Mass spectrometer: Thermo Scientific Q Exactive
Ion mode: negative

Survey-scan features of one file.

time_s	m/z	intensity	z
141	337.311	1.2e6	1
141	294.601	1.9e6	2
142	631.473	1.4e6	1
142	287.105	1.1e6	-
142	309.279	9.5e6	1
142	331.264	9.2e6	1
142	311.295	1.6e6	1
142	288.609	1.3e6	2
142	303.233	1.5e8	1
142	329.248	4.0e7	1
142	305.248	1.6e7	1
142	307.264	1.1e7	1
142	297.280	5.1e6	1
142	283.421	2.1e6	1
142	379.252	1.7e6	-
142	607.472	1.2e6	1
142	611.504	1.1e6	1
142	301.217	4.0e7	1
142	287.611	1.8e7	2
142	587.504	2.2e6	1
143	286.603	3.7e6	-
143	567.535	3.6e6	-
144	283.264	3.8e8	1
144	235.170	2.7e6	1
144	565.520	2.2e6	1
144	119.017	2.0e6	-
144	568.538	1.5e6	1
144	585.488	1.3e6	1
144	281.248	1.1e8	1
144	343.285	1.7e6	-
144	295.264	1.4e6	-
144	269.248	1.0e7	1
144	563.504	2.7e6	1
144	535.472	1.4e6	-
145	279.233	1.2e8	1
145	539.503	4.5e6	1
145	254.623	1.4e6	2
145	233.155	1.4e6	1
145	537.488	1.3e6	1
145	267.232	1.2e6	1
145	447.134	4.5e6	1
145	277.217	2.9e6	1
145	255.233	3.1e8	1
145	315.254	1.9e6	1
145	328.162	1.6e6	2
146	288.619	1.4e7	2
146	253.217	6.4e6	1
146	351.220	1.2e6	1
146	511.472	2.1e6	-
146	348.177	1.7e6	2
146	289.616	1.2e6	-
146	388.155	5.9e6	1
146	241.217	3.9e6	1
147	227.201	8.6e6	1
147	293.176	7.2e6	1
147	299.201	2.2e6	1
148	195.139	2.3e6	1
148	223.170	1.1e6	1
148	129.055	1.4e6	1
148	343.227	2.7e6	1
149	297.243	2.0e6	1
149	341.169	1.5e6	2
149	213.186	1.2e6	1
149	193.123	1.1e6	1
149	253.123	2.3e6	1
149	221.082	1.0e6	1
150	199.170	3.0e6	1
152	269.212	1.3e6	1
153	299.259	1.1e6	-
154	296.617	1.3e7	2
154	695.311	2.4e6	1
155	461.249	3.5e6	2
156	233.154	1.2e6	-
156	270.618	1.5e6	2
156	171.139	3.5e6	1
156	155.108	2.2e6	1
156	138.019	1.1e6	-
157	555.272	7.3e6	-
157	417.231	1.1e6	1
158	165.041	1.2e7	1
158	556.276	2.3e6	-
158	166.040	1.1e6	-
158	149.009	1.9e6	-
159	157.123	1.3e7	1
159	159.030	1.2e7	-
159	205.159	1.0e7	1
159	343.170	5.8e6	1
160	333.091	1.2e6	1
161	313.078	1.3e7	-
161	315.075	1.8e6	1
161	314.078	2.4e6	-
161	91.022	1.8e6	1
161	381.192	1.1e6	-
161	336.160	1.2e6	-
162	78.919	7.4e6	-
162	416.022	3.3e6	-
162	270.928	1.9e6	1
162	189.004	5.3e6	1
162	117.019	2.2e6	-
162	445.353	1.9e6	1
162	268.930	1.9e6	-
162	211.134	1.5e6	1
162	89.024	1.3e6	-
162	300.987	1.2e6	-
162	417.044	1.6e6	1
162	371.065	1.1e6	1
163	161.009	1.1e6	-
163	78.919	1.6e7	-
163	417.598	2.2e6	1
163	434.265	1.2e7	-
163	374.245	1.1e7	1
163	403.306	4.9e6	-
164	512.268	1.0e7	1
164	223.028	8.7e6	1
164	240.058	3.1e6	1
164	143.107	3.5e6	1
164	101.024	2.3e6	-
164	224.027	1.2e6	-
164	417.322	3.4e8	1
164	239.059	2.2e7	-
164	110.975	1.4e7	-
164	437.226	7.2e6	1
164	435.268	3.1e6	1
164	241.056	2.7e6	-
164	417.046	2.7e6	1
164	498.289	2.2e6	1
164	155.001	2.1e6	-
164	413.290	1.8e6	1
164	89.024	1.6e6	-
164	507.272	1.1e7	1
164	389.042	4.7e6	1
164	246.991	1.7e6	1
164	246.007	1.1e6	-
164	397.185	1.1e6	1
164	511.305	1.1e6	1
165	248.023	1.3e7	1
165	393.277	1.2e7	1
165	483.272	2.3e6	1
165	101.024	2.1e6	-
165	357.301	1.6e6	-
165	179.035	1.1e6	1
165	80.916	2.6e7	-
165	78.919	2.2e7	-
165	95.952	1.3e6	-
165	389.291	7.5e8	1
165	255.233	7.6e7	1
165	375.275	5.3e6	-
165	248.997	4.3e6	1
165	119.017	3.3e6	-
165	695.564	1.1e6	1
166	409.195	4.3e6	1
166	329.270	1.9e6	-
166	420.296	1.2e6	-
166	357.207	1.1e6	-
166	365.246	1.1e7	1
166	231.992	1.7e6	1
166	667.531	1.2e6	1
166	390.053	1.1e6	1
166	82.954	1.1e6	-
166	257.239	1.0e6	-
167	296.617	9.7e6	2
167	417.051	1.6e6	-
167	389.529	3.5e6	-
167	119.017	2.9e6	-
167	264.636	1.4e6	2
168	216.981	7.2e6	1
168	389.050	4.3e6	-
168	431.301	3.5e6	1
168	297.047	2.0e6	-
168	361.259	1.3e7	1
168	376.279	1.1e6	-
169	413.196	2.9e6	1
169	126.905	2.4e6	-
169	279.123	2.2e6	1
169	129.092	1.2e6	-
169	473.217	4.4e7	1
170	94.980	3.7e6	-
170	528.263	3.4e6	1
170	101.024	1.5e6	-
170	179.038	1.2e6	-
171	263.628	9.4e6	2
171	373.045	1.2e6	1
171	119.017	3.3e6	-
171	117.019	1.1e6	-
171	433.317	1.9e6	1
172	445.199	1.2e6	-
173	165.040	6.2e6	-
174	80.917	5.5e6	-
174	225.062	3.6e6	1
174	87.009	2.6e6	1
174	512.268	2.6e7	1
174	140.035	5.2e6	1
174	184.025	3.4e6	1
174	467.155	1.2e6	-
174	313.238	1.1e6	1
174	514.283	1.1e8	1
174	158.061	4.0e6	-
174	96.045	2.4e6	1
174	461.249	1.3e6	2
175	115.076	2.9e6	1
175	517.282	1.1e6	1
176	144.045	6.7e6	-
176	121.029	4.5e6	-
176	463.327	2.2e6	1
176	271.625	1.1e6	-
177	410.200	2.0e6	1
177	192.066	1.1e6	1
178	365.246	2.8e6	1
178	393.277	1.2e6	1
178	299.026	1.2e6	-
178	330.134	2.2e6	2
178	285.207	1.1e6	-
179	554.346	1.7e7	-
179	602.346	1.5e7	1
179	578.346	6.4e6	1
179	626.346	3.3e6	1
179	580.361	2.4e6	1
179	604.324	2.2e6	1
180	582.377	1.8e7	1
180	619.288	6.0e6	1
180	555.349	5.0e6	-
180	500.278	4.5e6	1
180	599.319	3.3e6	1
180	524.278	2.9e6	1
180	584.356	2.5e6	-
180	556.323	2.5e6	-
180	172.040	2.4e6	1
180	75.008	1.8e6	-
180	159.056	1.3e6	1
180	524.299	1.2e6	1
180	578.302	1.0e7	1
180	480.309	5.3e6	1
180	554.302	4.7e6	1
180	452.278	4.3e6	1
180	602.304	2.1e6	1
180	561.333	1.2e6	1
180	530.301	1.2e7	1
181	558.333	1.3e7	1
181	464.301	1.8e6	1
183	73.029	1.2e6	-
183	258.055	1.1e6	-
185	134.894	2.9e6	-
186	224.067	1.9e6	1
187	110.976	1.3e6	-
188	96.970	1.3e6	-
189	208.934	1.6e6	-
189	92.928	1.7e6	-
190	250.981	1.2e6	-
191	94.925	1.2e6	-
191	85.999	2.2e6	-
203	514.284	2.6e6	1
225	126.905	1.4e6	-
234	255.233	3.2e6	1
236	158.061	9.4e6	-
237	159.064	1.0e6	1
241	80.917	5.4e6	-
241	78.919	4.7e6	-
243	293.176	3.7e6	1
246	189.004	2.4e6	-
246	117.019	1.5e6	1
247	89.024	1.7e6	-
249	248.997	9.3e6	1
249	159.030	4.7e6	-
253	157.123	2.6e6	1
255	143.107	1.5e6	1
255	555.272	1.3e6	1
257	87.009	1.8e6	-
258	241.073	4.0e6	1
259	514.284	2.3e6	1
260	95.025	1.5e6	1
262	816.531	1.4e6	1
281	254.981	2.6e6	-
400	168.066	6.7e6	-
403	150.056	2.1e6	-
403	204.043	1.6e6	1
419	293.176	3.9e6	-
421	329.152	1.2e6	-
430	287.612	3.8e6	2
430	288.620	3.0e6	2
430	295.609	2.6e6	2
431	554.346	2.4e6	1
431	514.284	3.4e7	1
431	530.301	2.0e7	1
431	558.333	2.0e7	1
431	578.301	1.6e7	1
431	619.288	6.0e6	-
431	512.268	6.0e6	1
431	480.309	4.7e6	1
431	452.278	3.9e6	1
431	602.301	3.2e6	1
431	500.278	3.0e6	1
431	556.317	2.4e6	-
431	582.377	2.3e6	1
431	602.345	1.7e6	1
432	219.037	2.1e6	-
432	554.302	7.7e6	1
432	524.278	1.8e6	1
432	599.319	3.4e6	1
432	620.292	2.0e6	1
432	524.299	1.0e6	1
432	296.617	1.6e6	2
456	464.301	1.1e6	1
462	279.039	1.3e6	-
466	327.486	1.3e6	-
468	302.066	3.1e6	-
468	128.035	2.3e6	-
468	407.989	1.1e6	-
468	382.486	1.1e6	-
471	328.484	2.2e6	-
471	354.986	2.1e6	-
474	330.481	2.1e6	-
474	250.976	1.5e6	-
475	356.983	2.4e6	-
475	89.969	5.5e6	-
475	409.986	1.5e6	-
475	357.981	1.3e6	-
475	464.986	1.2e6	-
475	140.976	1.3e7	-
475	142.973	1.2e7	-
475	195.976	1.0e7	-
475	70.946	8.9e6	-
475	87.972	8.1e6	-
475	72.943	6.9e6	-
475	144.970	4.1e6	-
475	301.983	2.7e6	-
475	123.949	2.6e6	-
475	125.946	2.6e6	-
475	329.483	2.5e6	-
475	248.979	2.4e6	-
475	462.989	1.8e6	-
475	106.923	1.5e6	-
475	108.920	1.5e6	-
475	299.985	1.2e6	-
476	193.979	8.0e6	-
476	197.973	5.1e6	-
476	303.980	2.2e6	-
476	355.984	2.1e6	-
476	246.982	1.5e6	-
476	74.940	1.3e6	-
476	199.970	1.1e6	-
476	331.480	1.3e6	-
477	208.065	3.4e6	1
479	101.024	2.3e6	-
480	124.991	1.6e6	-
480	216.981	1.2e6	1
482	92.928	1.6e6	-
482	94.925	1.1e6	-
483	303.146	1.2e6	1
486	139.984	2.8e6	-
486	157.036	2.4e6	1
487	122.976	1.6e6	-
488	261.055	1.7e6	-
488	129.019	1.9e6	1
488	134.047	1.0e6	-
489	182.930	3.9e6	1
491	226.996	2.4e6	-
491	134.894	1.9e6	-
491	255.233	1.1e6	-
494	209.949	1.1e7	1
514	89.024	1.3e7	-
515	103.040	1.5e7	1
523	189.040	1.2e7	-
534	218.103	9.0e7	1
534	281.099	1.4e7	-
534	254.080	8.7e6	1
534	437.213	7.9e6	1
535	146.082	1.1e6	-
535	282.102	1.3e6	1
538	164.003	1.1e6	1
540	203.082	1.5e7	1
541	147.045	3.8e6	-
544	164.071	9.2e7	1
545	164.003	1.1e6	1
546	119.035	1.1e6	-
546	146.966	4.8e6	-
547	130.039	1.1e6	-
548	130.134	1.2e6	-
550	130.039	1.4e6	-
553	130.039	1.8e6	-
553	160.061	3.1e6	-
557	130.040	2.0e6	-
558	130.039	2.1e6	-
558	126.905	1.6e6	-
558	130.134	2.2e6	-
559	130.051	1.1e6	-
560	116.035	2.7e6	1
560	130.135	2.2e6	-
562	119.017	3.2e6	-
562	349.080	3.1e6	1
562	130.135	2.7e6	-
563	201.025	1.9e6	-
563	268.122	2.6e6	1
563	250.111	1.1e6	1
568	146.046	3.4e6	1
568	128.035	1.0e7	1
568	187.072	3.2e6	-
568	231.098	2.2e6	-
568	185.022	1.1e6	1
568	237.091	2.1e7	1
568	337.044	1.3e7	1
